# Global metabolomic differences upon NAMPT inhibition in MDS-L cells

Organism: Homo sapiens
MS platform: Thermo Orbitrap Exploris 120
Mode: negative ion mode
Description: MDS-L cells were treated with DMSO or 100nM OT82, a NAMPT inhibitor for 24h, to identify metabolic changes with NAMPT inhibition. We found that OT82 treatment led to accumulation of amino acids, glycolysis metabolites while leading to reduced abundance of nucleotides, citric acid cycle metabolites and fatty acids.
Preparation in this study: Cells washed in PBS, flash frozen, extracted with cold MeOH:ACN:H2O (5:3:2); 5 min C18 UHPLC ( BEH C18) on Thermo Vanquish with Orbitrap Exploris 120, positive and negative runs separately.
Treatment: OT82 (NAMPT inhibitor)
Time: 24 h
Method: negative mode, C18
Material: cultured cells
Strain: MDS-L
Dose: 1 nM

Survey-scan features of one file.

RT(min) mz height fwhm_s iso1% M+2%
1.87 169.051 4.6e4 6 - -
1.87 465.190 4.4e4 3 - -
1.87 354.031 4.2e4 4 - -
1.87 375.202 1.8e5 3 - -
1.87 331.176 1.6e5 8 - -
1.87 194.906 1.6e5 5 - -
1.87 305.161 1.5e5 4 - -
1.87 320.190 1.3e5 2 - -
1.87 445.138 8.9e4 5 - -
1.87 391.197 7.7e4 13 - -
1.87 419.229 7.5e4 12 - -
1.87 345.119 7.4e4 8 - -
1.87 363.202 7.1e4 5 - -
1.87 311.114 7.1e4 7 - -
1.87 481.221 6.2e4 2 - -
1.87 193.087 6.1e4 9 - -
1.87 459.260 6.0e4 2 - -
1.87 139.076 5.5e4 4 - -
1.87 118.933 5.1e4 4 - -
1.87 345.228 4.3e4 1 - -
1.87 421.208 4.0e4 2 - -
1.87 91.004 3.4e4 2 - -
1.88 121.030 3.7e5 3 - -
1.88 241.145 3.3e5 3 - -
1.88 215.092 2.3e5 5 - -
1.88 401.182 1.6e5 9 - -
1.88 387.166 1.6e5 8 - -
1.88 113.061 1.1e5 12 - -
1.88 116.973 8.9e4 14 - -
1.88 272.122 6.2e4 4 - -
1.88 249.113 5.8e4 3 - -
1.88 194.989 5.5e4 5 - -
1.88 261.098 5.3e4 8 - -
1.88 311.186 5.2e4 5 - -
1.88 140.986 5.2e4 3 - -
1.88 423.143 4.7e4 3 - -
1.88 345.050 2.9e5 9 - -
1.88 199.134 2.9e5 5 15 -
1.88 102.957 2.3e5 14 - -
1.88 317.197 2.0e5 2 - -
1.88 278.051 1.6e5 6 - -
1.88 283.119 1.4e5 7 - -
1.88 307.065 1.4e5 6 - -
1.88 341.179 1.0e5 4 - -
1.88 177.092 9.6e4 2 - -
1.88 269.103 9.3e4 9 - -
1.88 211.134 9.1e4 8 - -
1.88 403.161 9.0e4 5 - -
1.88 308.099 8.2e4 6 - -
1.88 238.098 7.6e4 10 - -
1.88 321.156 7.4e4 3 - -
1.88 129.976 6.1e4 12 - -
1.88 97.066 5.9e4 9 - -
1.88 134.035 5.5e4 6 - -
1.88 441.213 5.4e4 5 - -
1.88 327.109 4.6e4 3 - -
1.88 357.228 4.6e4 5 - -
1.88 137.061 4.1e4 5 - -
1.88 365.101 3.7e4 2 - -
1.88 462.963 1.3e5 1 - -
1.88 122.025 7.6e4 12 - -
1.88 540.331 6.8e4 7 - -
1.88 180.973 5.8e4 6 - -
1.88 371.136 5.8e4 5 - -
1.88 377.137 4.8e4 4 - -
1.88 503.286 3.9e4 2 - -
1.89 359.171 2.6e5 8 - -
1.89 135.045 2.2e5 2 - -
1.89 295.119 1.6e5 3 - -
1.89 279.048 1.2e5 5 - -
1.89 341.161 1.1e5 12 - -
1.89 267.124 1.1e5 7 - -
1.89 283.137 1.0e5 1 - -
1.89 297.065 8.5e4 9 - -
1.89 295.137 8.1e4 2 - -
1.89 363.122 5.7e4 5 - -
1.89 121.944 5.1e4 7 - -
1.89 395.192 5.1e4 2 - -
1.89 405.132 3.8e4 2 - -
1.89 259.082 3.7e4 2 - -
1.89 151.040 3.7e5 2 - -
1.89 313.129 2.1e5 7 - -
1.89 146.966 1.7e5 10 - -
1.89 487.255 8.3e4 4 - -
1.89 587.307 7.8e4 1 - -
1.89 99.009 7.4e4 5 - -
1.89 84.991 5.3e4 3 - -
1.90 257.176 3.4e5 2 - -
1.90 315.145 2.9e5 7 - -
1.90 249.023 2.3e5 1 - -
1.90 476.979 1.7e5 1 - -
1.90 534.985 1.6e5 1 - -
1.90 392.977 1.4e5 2 - -
1.90 94.925 1.2e5 11 - -
1.90 99.045 1.1e5 11 - -
1.90 104.954 1.1e5 9 - -
1.90 506.989 9.8e4 1 - -
1.90 401.302 9.7e4 5 - -
1.90 554.346 6.8e4 5 - -
1.90 349.142 6.3e4 3 - -
1.90 489.234 5.7e4 4 - -
1.90 199.061 4.9e4 8 - -
1.90 391.153 4.7e4 3 - -
1.90 157.051 4.6e4 10 - -
1.90 235.098 3.8e4 2 - -
1.90 327.145 1.8e5 7 - -
1.90 431.192 1.3e5 6 - -
1.90 277.184 1.1e5 2 - -
1.90 341.124 6.8e4 14 - -
1.90 387.286 6.5e4 3 - -
1.90 141.092 5.4e4 2 - -
1.90 433.244 5.2e4 4 - -
1.90 421.163 4.8e4 4 - -
1.90 159.030 4.2e4 4 - -
1.91 165.041 2.8e5 2 - -
1.91 309.153 1.5e5 2 - -
1.91 253.108 1.2e5 9 - -
1.91 305.032 1.1e5 6 - -
1.91 445.208 9.7e4 9 - -
1.91 174.887 8.7e4 18 - -
1.91 225.062 7.9e4 2 - -
1.91 419.192 6.5e4 10 - -
1.91 309.134 5.6e4 7 - -
1.91 223.098 4.9e4 4 - -
1.91 144.923 4.2e4 3 - -
1.91 359.065 2.6e5 9 - -
1.91 373.187 2.0e5 7 - -
1.91 365.140 1.8e5 2 - -
1.91 373.150 1.7e5 8 - -
1.91 155.071 1.5e5 10 - -
1.91 417.177 1.2e5 5 - -
1.91 145.051 8.8e4 16 - -
1.91 183.066 7.2e4 11 - -
1.91 307.159 7.0e4 1 - -
1.91 165.056 6.4e4 4 - -
1.91 177.041 6.3e4 3 - -
1.91 407.148 6.2e4 6 - -
1.91 275.072 5.8e4 5 - -
1.91 487.219 5.4e4 6 - -
1.91 161.936 5.0e4 3 - -
1.91 162.931 4.6e4 3 - -
1.91 209.118 4.5e4 4 - -
1.91 434.167 3.8e4 2 - -
1.91 361.062 3.8e4 3 - -
1.92 182.989 3.5e5 5 - -
1.92 371.207 1.3e5 3 - -
1.92 355.111 1.1e5 1 - -
1.92 361.187 1.1e5 8 - -
1.92 253.093 1.1e5 10 - -
1.92 361.150 9.5e4 9 - -
1.92 237.062 9.2e4 2 - -
1.92 355.140 9.1e4 9 - -
1.92 355.195 8.9e4 4 - -
1.92 333.135 7.7e4 1 - -
1.92 375.239 7.2e4 2 - -
1.92 403.216 6.1e4 8 - -
1.92 153.056 5.3e4 4 - -
1.92 360.174 4.5e4 6 - -
1.92 197.082 4.4e4 2 - -
1.92 223.028 9.2e4 2 - -
1.92 323.107 8.4e4 2 - -
1.92 223.046 7.9e4 2 - -
1.92 281.103 7.1e4 8 - -
1.92 528.310 6.8e4 4 - -
1.92 270.208 5.6e4 2 - -
1.92 320.099 5.6e4 2 - -
1.92 334.114 5.2e4 2 - -
1.92 407.184 5.0e4 2 - -
1.92 222.121 3.7e5 11 - -
1.92 301.129 2.7e5 7 - -
1.92 335.021 1.5e5 6 - -
1.92 369.156 9.9e4 11 - -
1.92 156.991 7.5e4 25 - -
1.92 128.005 6.0e4 20 - -
1.92 475.255 4.6e4 2 - -
1.92 385.223 4.5e4 3 - -
1.92 209.082 4.4e4 4 - -
1.92 322.114 4.4e4 3 - -
1.92 97.041 3.9e4 3 - -
1.93 92.928 1.9e5 11 - -
1.93 347.171 1.6e5 4 - -
1.93 371.171 1.5e5 9 - -
1.93 385.187 1.4e5 7 - -
1.93 239.092 1.4e5 4 - -
1.93 269.176 8.4e4 8 - -
1.93 325.202 6.7e4 6 - -
1.93 349.073 6.1e4 3 - -
1.93 291.200 6.0e4 2 - -
1.93 205.087 5.4e4 3 - -
1.93 165.837 4.9e4 2 - -
1.93 117.056 3.8e4 3 - -
1.93 161.100 3.8e5 10 - -
1.93 555.273 2.2e5 2 - -
1.93 323.169 1.8e5 3 - -
1.93 142.020 1.3e5 9 - -
1.93 359.207 1.0e5 7 - -
1.93 144.046 9.4e4 3 - -
1.93 385.150 8.4e4 10 - -
1.93 225.150 7.0e4 1 - -
1.93 173.082 6.1e4 4 - -
1.93 238.913 5.3e4 3 - -
1.93 471.224 5.1e4 4 - -
1.93 287.223 4.8e4 3 - -
1.93 501.234 4.2e4 4 - -
1.94 379.156 4.1e5 2 - -
1.94 283.104 4.0e5 9 - -
1.94 273.075 1.4e5 8 - -
1.94 177.056 1.1e5 4 - -
1.94 447.143 1.1e5 2 - -
1.94 413.182 8.5e4 9 - -
1.94 313.114 8.2e4 9 - -
1.94 223.125 6.6e4 8 - -
1.94 457.208 5.8e4 4 - -
1.94 163.840 4.4e4 2 - -
1.94 369.127 3.1e5 2 17 -
1.94 601.323 2.7e5 2 37 -
1.94 223.118 2.6e5 10 - -
1.94 208.109 1.7e5 9 - -
1.94 119.947 1.3e5 12 - -
1.94 295.086 9.1e4 8 - -
1.94 399.166 8.7e4 8 - -
1.94 411.094 8.0e4 1 - -
1.94 183.013 6.6e4 4 - -
1.94 437.115 4.9e4 1 - -
1.94 191.056 4.3e4 4 - -
1.95 138.020 1.8e5 3 - -
1.95 337.018 5.8e4 7 - -
1.95 597.305 5.7e4 1 - -
1.95 165.092 4.7e4 2 - -
1.95 243.087 4.2e4 2 - -
1.95 168.030 2.4e5 3 - -
1.95 277.144 1.6e5 1 - -
1.95 256.192 1.1e5 2 - -
1.95 163.040 9.4e4 5 - -
1.95 336.130 6.7e4 2 - -
1.95 209.103 6.5e4 8 - -
1.95 284.103 5.0e4 4 - -
1.95 238.102 4.5e4 4 - -
1.96 329.233 2.0e5 3 25 -
1.96 339.145 1.7e5 3 - -
1.96 169.087 1.3e5 5 - -
1.96 478.294 2.0e5 3 - -
1.96 389.237 1.3e5 14 - -
1.96 337.184 1.2e5 3 - -
1.96 461.159 6.5e4 3 - -
1.96 459.260 5.5e4 5 - -
1.96 135.045 5.1e4 1 - -
1.96 319.177 4.5e4 1 - -
1.96 405.249 4.5e4 6 - -
1.96 378.141 4.4e4 2 - -
1.97 393.172 3.4e5 2 27 -
1.97 383.143 2.6e5 2 - -
1.97 480.310 1.4e5 6 - -
1.97 208.105 9.4e4 8 - -
1.97 385.140 9.2e4 2 - -
1.97 362.109 9.2e4 4 - -
1.97 405.213 8.2e4 7 - -
1.97 427.197 7.9e4 16 - -
1.97 119.035 7.4e4 17 - -
1.97 465.102 4.9e4 1 - -
1.97 312.823 4.3e4 2 - -
1.97 408.312 3.6e5 10 - -
1.97 323.190 3.3e5 2 - -
1.97 281.139 9.1e4 6 - -
1.97 473.239 8.0e4 8 - -
1.97 277.181 7.3e4 2 - -
1.97 410.162 6.2e4 1 - -
1.97 348.094 6.1e4 5 - -
1.97 301.202 5.7e4 5 - -
1.97 373.241 5.5e4 4 - -
1.97 462.162 4.4e4 3 - -
1.97 441.253 2.3e5 2 - -
1.97 415.197 1.8e5 6 - -
1.97 225.110 1.3e5 1 - -
1.97 305.215 1.2e5 2 - -
1.97 155.108 8.8e4 4 - -
1.97 443.224 7.4e4 14 - -
1.97 323.150 6.4e4 9 - -
1.97 411.203 5.3e4 8 - -
1.97 333.192 4.1e4 2 - -
1.97 271.155 4.0e4 1 - -
1.98 211.095 1.7e5 2 - -
1.98 485.279 1.4e5 2 - -
1.98 287.186 8.8e4 9 - -
1.98 473.403 6.8e4 2 - -
1.98 201.906 6.8e4 12 - -
1.98 167.837 6.3e4 8 - -
1.98 392.156 6.1e4 5 - -
1.98 461.239 6.0e4 4 - -
1.98 449.276 5.9e4 2 - -
1.98 509.288 5.9e4 1 - -
1.98 292.104 5.0e4 2 - -
1.98 150.002 1.6e5 3 - -
1.98 529.305 8.1e4 1 - -
1.98 485.239 4.9e4 4 - -
1.99 394.296 2.8e5 8 31 -
1.99 407.187 1.5e5 3 - -
1.99 415.234 1.4e5 4 - -
1.99 409.315 9.2e4 11 - -
1.99 459.224 8.6e4 12 - -
1.99 566.346 6.6e4 3 - -
1.99 334.115 5.5e4 4 - -
1.99 86.025 5.0e4 3 - -
1.99 383.208 4.6e4 7 - -
1.99 295.155 3.7e4 2 - -
1.99 307.195 4.2e5 2 17 -
1.99 599.320 3.8e5 1 - -
1.99 653.302 1.8e5 2 31 -
1.99 497.129 1.1e5 9 - -
1.99 376.125 1.0e5 5 - -
1.99 355.176 1.0e5 8 - -
1.99 136.863 9.8e4 4 - -
1.99 413.218 7.7e4 17 - -
1.99 573.329 6.5e4 2 - -
1.99 169.834 6.3e4 5 - -
1.99 732.482 5.7e4 6 - -
1.99 441.213 5.6e4 5 - -
1.99 471.224 5.4e4 3 - -
1.99 179.056 4.3e4 2 - -
2.00 397.158 1.5e5 2 - -
2.00 429.213 1.1e5 13 - -
2.00 214.833 9.2e4 7 - -
2.00 452.278 8.6e4 2 - -
2.00 435.242 7.3e4 19 - -
2.00 128.960 5.4e4 3 - -
2.00 295.228 4.3e4 3 - -
2.00 357.192 1.2e5 16 - -
2.00 399.202 8.4e4 10 - -
2.00 447.224 5.6e4 4 - -
2.00 367.176 5.4e4 1 - -
2.00 371.084 5.1e4 7 - -
2.00 469.245 4.8e4 3 - -
2.00 171.066 4.5e4 4 - -
2.01 422.328 3.8e5 11 36 -
2.01 329.153 2.1e5 2 - -
2.01 669.297 1.7e5 2 - -
2.01 291.160 9.5e4 4 - -
2.01 390.140 8.1e4 6 - -
2.01 481.246 5.8e4 7 - -
2.01 348.130 5.0e4 4 - -
2.01 381.232 4.1e5 2 16 -
2.01 236.105 1.7e5 2 - -
2.01 221.800 1.5e5 7 - -
2.01 221.155 1.2e5 2 - -
2.01 136.863 1.1e5 2 - -
2.01 401.218 1.0e5 15 - -
2.01 830.496 5.9e4 6 - -
2.01 857.675 5.7e4 5 - -
2.01 134.035 5.6e4 2 - -
2.01 427.234 5.6e4 6 - -
2.01 395.239 5.5e4 7 - -
2.01 361.150 5.4e4 2 - -
2.01 792.573 5.3e4 2 - -
2.01 448.183 5.1e4 3 - -
2.01 434.167 5.1e4 6 - -
2.01 362.146 4.4e4 2 - -
2.01 343.212 2.2e5 2 - -
2.01 353.215 2.2e5 3 - -
2.01 152.035 1.5e5 3 - -
2.01 482.254 1.4e5 6 - -
2.01 524.299 1.0e5 2 - -
2.01 175.076 9.3e4 3 - -
2.01 404.156 9.1e4 6 - -
2.01 528.309 9.0e4 1 - -
2.01 435.252 7.6e4 2 - -
2.01 892.488 7.5e4 10 - -
2.01 391.234 7.0e4 9 - -
2.01 499.126 6.6e4 5 - -
2.01 373.223 6.1e4 12 - -
2.01 191.071 5.7e4 4 - -
2.01 761.581 5.3e4 9 - -
2.02 321.211 2.8e5 2 - -
2.02 425.258 2.5e5 2 - -
2.02 463.265 2.3e5 4 - -
2.02 147.947 1.6e5 10 - -
2.02 820.513 8.1e4 5 - -
2.02 193.062 7.3e4 1 - -
2.02 418.172 6.3e4 5 - -
2.02 171.048 5.8e4 6 - -
2.02 229.145 5.3e4 2 - -
2.02 163.076 4.0e5 3 9 -
2.02 351.221 1.8e5 1 - -
2.02 461.249 7.9e4 3 - -
2.02 305.082 7.5e4 1 - -
2.02 470.287 7.5e4 2 - -
2.02 345.192 7.4e4 16 - -
2.02 457.245 7.2e4 14 - -
2.02 180.957 6.4e4 11 - -
2.02 448.241 6.2e4 2 - -
2.02 399.239 5.6e4 3 - -
2.02 429.244 5.2e4 2 - -
2.02 958.518 5.0e4 2 - -
2.03 758.498 3.6e5 10 - -
2.03 785.517 2.5e5 11 - -
2.03 783.501 2.5e5 10 - -
2.03 833.518 1.8e5 10 - -
2.03 826.561 1.7e5 12 - -
2.03 387.239 8.1e4 4 - -
2.03 641.091 8.0e4 21 - -
2.03 257.176 8.0e4 7 - -
